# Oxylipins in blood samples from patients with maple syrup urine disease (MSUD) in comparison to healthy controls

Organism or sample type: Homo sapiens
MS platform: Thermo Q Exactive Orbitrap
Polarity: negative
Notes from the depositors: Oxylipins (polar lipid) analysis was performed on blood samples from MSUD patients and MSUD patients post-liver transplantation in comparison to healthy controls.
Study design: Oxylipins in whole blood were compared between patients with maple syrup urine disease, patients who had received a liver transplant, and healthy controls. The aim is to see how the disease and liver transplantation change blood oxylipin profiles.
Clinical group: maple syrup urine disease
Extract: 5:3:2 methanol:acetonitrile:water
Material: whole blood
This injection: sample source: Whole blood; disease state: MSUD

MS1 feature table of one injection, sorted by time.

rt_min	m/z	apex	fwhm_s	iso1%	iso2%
0.05	275.152	5.8e4	17	-	-
0.05	239.115	4.8e4	4	-	-
0.05	231.089	4.7e4	2	-	-
0.05	270.146	5.9e4	11	-	-
0.05	255.233	5.5e4	6	-	-
0.05	224.140	5.2e4	3	-	-
0.05	117.029	4.4e4	2	-	-
0.06	264.136	6.3e4	18	-	-
0.07	168.102	4.4e4	3	-	-
0.08	170.832	4.9e4	4	-	-
0.08	264.967	5.6e4	8	-	-
0.08	236.878	5.3e4	5	-	-
0.08	129.018	5.2e4	2	-	-
0.09	202.083	6.5e4	1	-	-
0.09	194.056	5.8e4	2	-	-
0.09	133.059	5.6e4	2	-	-
0.09	152.917	5.5e4	11	-	-
0.09	307.907	5.5e4	4	-	-
0.09	134.864	5.1e4	3	-	-
0.11	154.897	6.7e4	16	-	-
0.11	387.115	5.5e4	4	-	-
0.11	411.926	5.1e4	4	-	-
0.11	248.961	4.9e4	5	-	-
0.14	185.056	4.6e4	3	-	-
0.14	202.083	6.5e4	11	-	-
0.14	214.108	5.1e4	7	-	-
0.14	181.109	4.9e4	3	-	-
0.15	127.058	5.3e4	13	-	-
0.16	246.100	5.6e4	5	-	-
0.16	147.030	5.2e4	3	-	-
0.17	133.059	5.1e4	2	-	-
0.17	144.922	4.4e4	2	-	-
0.17	237.124	5.8e4	6	-	-
0.17	101.034	5.6e4	9	-	-
0.17	126.074	5.1e4	10	-	-
0.17	240.135	5.1e4	9	-	-
0.18	223.083	5.4e4	7	-	-
0.18	237.135	5.0e4	6	-	-
0.18	150.074	4.8e4	5	-	-
0.18	156.040	4.8e4	5	-	-
0.19	264.967	5.5e4	4	-	-
0.19	114.074	5.4e4	5	-	-
0.20	177.103	4.7e4	3	-	-
0.20	268.131	5.9e4	12	-	-
0.20	114.055	5.6e4	15	-	-
0.20	239.140	5.4e4	5	-	-
0.20	238.891	5.0e4	4	-	-
0.21	198.113	5.0e4	4	-	-
0.21	136.893	1.0e5	26	-	-
0.21	208.953	6.1e4	8	-	-
0.21	577.914	5.8e4	4	-	-
0.21	547.958	5.7e4	8	-	-
0.21	123.901	5.6e4	2	-	-
0.21	320.872	5.2e4	4	-	-
0.22	155.070	5.8e4	5	-	-
0.22	158.035	4.7e4	4	-	-
0.22	387.115	4.7e4	4	-	-
0.24	160.961	5.4e4	7	-	-
0.24	227.140	5.2e4	6	-	-
0.25	110.060	5.8e4	13	-	-
0.25	270.146	5.3e4	4	-	-
0.25	205.098	5.0e4	12	-	-
0.25	267.871	4.7e4	7	-	-
0.26	135.044	5.8e4	9	-	-
0.26	190.928	5.0e4	3	-	-
0.27	171.113	5.7e4	11	-	-
0.27	107.060	5.5e4	11	-	-
0.27	133.059	5.1e4	5	-	-
0.27	211.072	4.7e4	3	-	-
0.27	258.136	4.2e4	2	-	-
0.27	201.088	1.8e5	35	-	-
0.27	246.886	6.3e4	12	-	-
0.27	264.967	5.9e4	5	-	-
0.27	263.152	5.2e4	7	-	-
0.28	207.125	5.9e4	12	-	-
0.28	239.115	5.0e4	9	-	-
0.30	217.083	4.2e4	4	-	-
0.31	387.115	5.5e4	3	-	-
0.32	239.115	6.5e4	3	-	-
0.32	264.967	5.3e4	3	-	-
0.32	328.904	5.2e4	10	-	-
0.32	265.131	8.5e4	15	-	-
0.32	211.072	6.7e4	11	-	-
0.32	243.125	6.4e4	16	-	-
0.32	161.885	5.7e4	3	-	-
0.32	320.872	5.5e4	1	-	-
0.33	272.116	7.3e4	4	-	-
0.33	132.980	6.4e4	8	-	-
0.33	286.131	5.4e4	3	-	-
0.34	234.088	6.0e4	5	-	-
0.34	104.952	6.1e4	12	-	-
0.35	143.035	7.7e4	11	-	-
0.35	154.927	5.1e4	5	-	-
0.35	192.088	6.0e4	3	-	-
0.36	222.088	3.1e5	30	-	-
0.36	237.099	2.0e5	27	-	-
0.36	220.084	1.5e5	13	-	-
0.36	167.045	1.5e5	17	-	-
0.36	228.089	1.4e5	17	-	-
0.36	209.068	1.3e5	13	-	-
